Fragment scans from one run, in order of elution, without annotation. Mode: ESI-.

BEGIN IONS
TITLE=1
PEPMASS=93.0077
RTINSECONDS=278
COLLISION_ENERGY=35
79.9026 100
78.2703 72
72.7714 92
71.1352 92
67.6727 76
65.1247 72
54.9468 77
53.8130 67
52.8412 73
51.0380 81
50.5192 72
END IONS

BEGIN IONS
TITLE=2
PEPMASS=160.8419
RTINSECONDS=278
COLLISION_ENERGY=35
160.8414 100
137.0941 37
133.8765 40
104.9856 43
76.9632 37
END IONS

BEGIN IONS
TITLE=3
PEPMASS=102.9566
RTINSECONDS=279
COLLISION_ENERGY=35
89.3178 93
68.0487 93
63.5451 100
50.7730 89
50.4891 88
END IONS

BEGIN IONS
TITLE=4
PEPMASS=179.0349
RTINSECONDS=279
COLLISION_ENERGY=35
158.4969 15
134.9877 82
113.7153 15
109.6024 15
90.9978 100
83.4359 14
74.3033 13
67.7520 13
END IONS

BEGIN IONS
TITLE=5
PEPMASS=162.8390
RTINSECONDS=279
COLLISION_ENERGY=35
162.8388 100
161.0035 30
118.9918 40
66.0150 31
66.0129 29
61.9879 46
END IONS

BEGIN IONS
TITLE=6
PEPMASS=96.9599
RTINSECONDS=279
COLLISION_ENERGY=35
96.9598 100
79.9570 51
78.9587 89
75.0545 6
END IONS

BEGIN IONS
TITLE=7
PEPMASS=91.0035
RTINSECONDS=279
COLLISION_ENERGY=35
86.6538 96
83.5727 94
74.4917 91
74.1910 89
68.6052 83
65.6683 87
61.5680 94
58.9155 98
54.1155 100
END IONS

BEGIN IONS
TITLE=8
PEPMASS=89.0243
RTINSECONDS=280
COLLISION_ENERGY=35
89.0240 100
87.0177 13
64.9867 12
55.9591 13
END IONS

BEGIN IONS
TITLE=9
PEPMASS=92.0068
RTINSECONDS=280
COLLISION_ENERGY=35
80.4991 88
78.5538 97
61.7088 100
61.3144 100
51.5762 92
END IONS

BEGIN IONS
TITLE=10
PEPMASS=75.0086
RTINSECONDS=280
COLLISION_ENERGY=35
75.0084 100
71.0954 21
64.3249 17
61.1319 19
53.6393 17
50.4057 18
END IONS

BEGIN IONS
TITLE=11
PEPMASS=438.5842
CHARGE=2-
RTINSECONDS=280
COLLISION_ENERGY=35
746.7247 8
596.7441 8
510.8830 7
474.1734 12
438.5844 50
435.5484 7
414.5076 7
402.9942 46
384.9839 11
323.0286 34
305.0178 10
289.1042 14
272.9565 20
205.8755 7
189.5900 7
160.0612 22
158.9250 39
130.2371 7
128.0350 48
121.2358 7
111.0194 25
102.0556 7
96.9690 20
92.0938 7
78.9587 100
72.9267 7
72.5605 7
61.9880 8
END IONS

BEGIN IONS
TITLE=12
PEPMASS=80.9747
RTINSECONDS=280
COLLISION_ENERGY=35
74.5708 72
71.6685 75
64.6757 80
64.0734 100
62.3097 73
56.3001 74
END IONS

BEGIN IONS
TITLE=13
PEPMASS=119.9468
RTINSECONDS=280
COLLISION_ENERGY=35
109.1940 8
93.5906 8
85.7140 8
83.7833 8
81.5697 8
65.9495 9
61.9880 100
61.8156 8
53.5136 9
51.1394 7
END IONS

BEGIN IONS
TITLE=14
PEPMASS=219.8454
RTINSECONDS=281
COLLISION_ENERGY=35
193.1902 79
138.6317 77
123.1788 92
106.8046 81
94.0737 87
87.2586 81
72.4123 100
63.2850 78
53.6668 81
50.5135 89
END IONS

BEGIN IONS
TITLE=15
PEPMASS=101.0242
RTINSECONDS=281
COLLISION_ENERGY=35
70.6228 83
68.7580 89
68.4436 85
61.1490 84
59.7328 100
52.4387 91
52.0317 86
END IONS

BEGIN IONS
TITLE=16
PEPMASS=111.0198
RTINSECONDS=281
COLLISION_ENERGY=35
105.1279 87
85.0088 89
66.9273 83
52.0061 100
END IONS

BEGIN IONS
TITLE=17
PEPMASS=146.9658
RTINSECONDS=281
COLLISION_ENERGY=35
61.9881 100
END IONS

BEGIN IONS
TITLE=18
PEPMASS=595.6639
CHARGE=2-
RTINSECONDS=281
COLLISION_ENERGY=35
789.3358 4
788.3326 10
604.2638 4
603.2610 15
595.6631 100
587.1576 2
586.6577 5
539.6505 2
460.2053 3
442.1938 10
403.9985 2
402.9945 29
385.9860 2
384.9840 15
343.9933 2
323.0281 10
305.0168 5
288.1197 2
272.9568 16
207.0767 2
176.9353 3
158.9250 26
128.0348 3
127.0507 2
111.0197 12
96.9694 7
88.0398 4
78.9587 48
END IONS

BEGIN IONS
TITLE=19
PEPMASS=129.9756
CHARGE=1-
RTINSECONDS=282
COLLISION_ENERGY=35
61.9881 100
END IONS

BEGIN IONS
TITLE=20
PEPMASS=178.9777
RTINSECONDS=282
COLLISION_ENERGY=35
141.1768 20
134.9878 92
119.0633 19
90.9978 100
82.1091 18
74.0458 18
71.8800 19
END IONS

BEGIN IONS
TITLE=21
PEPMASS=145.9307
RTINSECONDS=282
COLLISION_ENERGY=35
109.0377 25
106.9446 27
82.0842 26
61.9880 100
END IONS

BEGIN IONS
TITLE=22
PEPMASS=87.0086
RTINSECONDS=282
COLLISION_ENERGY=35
83.2324 96
76.5999 87
70.8674 95
51.4787 86
50.4413 100
END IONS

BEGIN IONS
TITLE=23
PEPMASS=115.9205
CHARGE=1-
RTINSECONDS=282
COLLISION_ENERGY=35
115.9203 100
99.9253 77
90.1250 41
87.0820 39
86.9595 41
83.9536 41
58.0561 47
END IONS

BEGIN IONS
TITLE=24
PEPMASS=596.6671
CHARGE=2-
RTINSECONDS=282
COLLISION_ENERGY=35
820.1229 9
789.3399 13
788.3369 8
654.1464 8
604.2689 15
603.2611 16
596.6656 100
587.1572 9
472.2563 7
443.1988 14
442.1933 13
403.9987 17
402.9950 51
384.9838 28
323.0285 11
305.0177 17
288.4635 7
287.2346 8
272.9567 31
211.5602 7
176.9353 12
173.5439 18
158.9247 48
135.6226 7
111.0196 16
96.9693 16
78.9587 94
70.0689 8
END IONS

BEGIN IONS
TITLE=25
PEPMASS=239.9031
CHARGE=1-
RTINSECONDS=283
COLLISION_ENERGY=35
205.8071 83
174.1984 85
153.9566 95
61.9881 100
END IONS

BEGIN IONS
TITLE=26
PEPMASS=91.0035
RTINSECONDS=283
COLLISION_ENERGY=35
87.2168 88
87.2137 96
54.8893 91
52.4454 100
END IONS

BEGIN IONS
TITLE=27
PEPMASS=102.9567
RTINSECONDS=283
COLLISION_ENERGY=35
87.6859 93
80.1863 89
76.2735 82
69.4546 100
52.5574 90
END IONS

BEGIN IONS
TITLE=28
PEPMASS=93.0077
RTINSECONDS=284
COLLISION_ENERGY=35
79.7463 98
79.3483 85
68.3577 82
64.8203 100
61.9448 89
END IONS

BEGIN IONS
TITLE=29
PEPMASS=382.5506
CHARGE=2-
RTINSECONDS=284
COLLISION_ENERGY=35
648.0369 9
623.6377 9
559.3410 11
515.1089 9
505.3077 9
339.0769 16
276.8163 9
272.9565 10
222.6609 8
163.0166 10
158.9250 17
135.9096 8
134.0470 45
84.8937 8
78.9588 100
72.7402 9
61.3804 8
55.8031 8
53.2326 8
END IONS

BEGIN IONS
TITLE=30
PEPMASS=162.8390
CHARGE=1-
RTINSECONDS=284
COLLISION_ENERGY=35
162.8388 72
134.0199 35
133.9781 31
118.9921 53
87.9328 29
75.9027 32
61.9880 100
END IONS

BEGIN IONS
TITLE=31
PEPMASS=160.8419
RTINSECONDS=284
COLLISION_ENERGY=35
160.8417 100
154.1060 54
107.9085 50
104.9858 77
99.0172 49
76.0481 44
END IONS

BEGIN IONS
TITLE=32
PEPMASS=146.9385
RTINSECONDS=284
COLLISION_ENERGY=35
61.9881 100
END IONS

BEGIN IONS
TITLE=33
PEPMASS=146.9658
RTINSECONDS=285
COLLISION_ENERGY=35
61.9881 100
END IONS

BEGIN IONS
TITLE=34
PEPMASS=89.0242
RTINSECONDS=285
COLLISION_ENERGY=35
89.0241 100
72.0169 13
71.0732 14
56.9461 14
52.0044 16
END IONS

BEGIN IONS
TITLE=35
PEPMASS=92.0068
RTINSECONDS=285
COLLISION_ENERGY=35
82.2414 91
72.6120 99
67.9970 93
62.0932 90
57.1929 100
END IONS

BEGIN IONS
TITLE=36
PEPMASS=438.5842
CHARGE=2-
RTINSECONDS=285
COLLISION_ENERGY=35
717.7686 10
617.2436 10
587.5728 10
474.1728 20
451.7826 9
438.5839 53
436.2117 9
426.2196 9
402.9951 51
384.9833 23
323.0286 28
316.5484 12
289.1034 20
272.9568 19
230.1793 9
209.6375 9
182.8790 9
175.4983 10
173.5534 18
160.0610 22
158.9253 47
129.1028 9
128.0350 61
111.0195 24
108.4310 9
102.0555 13
96.9691 22
78.9587 100
END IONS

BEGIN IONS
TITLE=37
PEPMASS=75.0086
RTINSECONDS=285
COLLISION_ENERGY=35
75.0084 100
62.9475 18
61.4727 18
50.4545 18
END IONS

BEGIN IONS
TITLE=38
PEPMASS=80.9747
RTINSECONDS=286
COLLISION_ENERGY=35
76.6308 100
64.0847 87
62.9852 91
56.7403 99
54.7804 95
50.9615 91
END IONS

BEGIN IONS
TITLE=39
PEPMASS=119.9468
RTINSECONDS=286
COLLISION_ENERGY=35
117.8301 8
92.4467 8
89.3075 7
76.1744 10
61.9880 100
60.4341 8
54.5113 7
53.8124 7
52.5418 8
END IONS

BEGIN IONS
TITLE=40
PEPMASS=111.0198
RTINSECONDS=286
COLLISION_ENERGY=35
111.0203 100
94.0681 89
78.9696 80
58.9629 97
END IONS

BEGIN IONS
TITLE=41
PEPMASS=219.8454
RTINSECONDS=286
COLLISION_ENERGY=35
201.5193 82
181.5520 81
132.7325 87
131.7433 76
101.9235 81
101.5859 79
99.9451 100
94.8089 79
75.1908 81
57.1220 81
53.0663 97
END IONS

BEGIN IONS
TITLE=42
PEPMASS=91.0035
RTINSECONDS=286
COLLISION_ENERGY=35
82.1381 100
57.1651 79
56.3257 78
53.1891 96
END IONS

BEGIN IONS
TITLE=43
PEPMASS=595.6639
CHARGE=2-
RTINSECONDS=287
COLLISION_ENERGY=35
789.3314 4
788.3333 8
617.1987 2
604.2693 2
603.2640 9
595.6634 100
587.1638 3
586.6581 6
470.2263 2
460.2052 2
442.1942 9
402.9947 30
384.9840 17
343.9940 2
323.0284 7
305.0179 8
290.9673 2
272.9572 12
207.0770 4
176.9353 5
158.9251 24
128.0346 3
127.0506 3
111.0195 9
96.9690 7
88.6043 2
88.0399 2
78.9588 36
END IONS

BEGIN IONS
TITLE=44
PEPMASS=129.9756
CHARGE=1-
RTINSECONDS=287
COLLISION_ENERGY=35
61.9881 100
END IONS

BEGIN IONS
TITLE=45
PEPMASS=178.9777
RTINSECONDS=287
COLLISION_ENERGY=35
178.9774 25
134.9876 100
122.0189 16
90.9979 94
90.9388 16
75.0548 16
END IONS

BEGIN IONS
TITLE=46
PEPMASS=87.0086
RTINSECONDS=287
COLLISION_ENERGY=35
87.0087 100
83.0286 92
81.1873 87
55.4561 90
END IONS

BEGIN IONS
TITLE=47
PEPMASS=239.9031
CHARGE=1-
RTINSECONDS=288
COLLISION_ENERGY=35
139.1643 83
135.0191 82
126.0794 85
80.9704 100
END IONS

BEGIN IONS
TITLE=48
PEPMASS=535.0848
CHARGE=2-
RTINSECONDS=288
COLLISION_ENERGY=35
980.6247 8
605.3638 9
535.0844 15
526.0789 15
496.5229 7
408.0113 27
389.0610 8
353.4081 6
347.7071 6
339.0784 7
336.0850 6
320.3712 8
308.5390 7
298.8075 8
272.9572 7
254.0795 8
236.5521 7
230.0804 7
210.0875 10
191.5064 7
173.5545 30
158.9250 20
143.0458 14
128.0349 12
121.4145 6
97.4470 8
78.9587 100
56.8027 7
END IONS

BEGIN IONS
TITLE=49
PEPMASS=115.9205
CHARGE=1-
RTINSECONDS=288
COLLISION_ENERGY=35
115.9205 51
99.9254 100
77.9048 37
75.0977 38
75.0951 29
57.0729 34
END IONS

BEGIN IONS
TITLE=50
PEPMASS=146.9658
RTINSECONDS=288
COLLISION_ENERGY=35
61.9881 100
END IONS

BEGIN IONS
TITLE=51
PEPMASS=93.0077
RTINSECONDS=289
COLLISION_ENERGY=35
87.5056 86
64.7162 80
63.4937 85
59.3678 90
53.1894 100
52.2968 98
END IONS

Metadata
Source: Vibrio cholerae
Mass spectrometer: Thermo Fusion Orbitrap
Strain: N16961 background
Method: rp neg
Material: bacterial cells
This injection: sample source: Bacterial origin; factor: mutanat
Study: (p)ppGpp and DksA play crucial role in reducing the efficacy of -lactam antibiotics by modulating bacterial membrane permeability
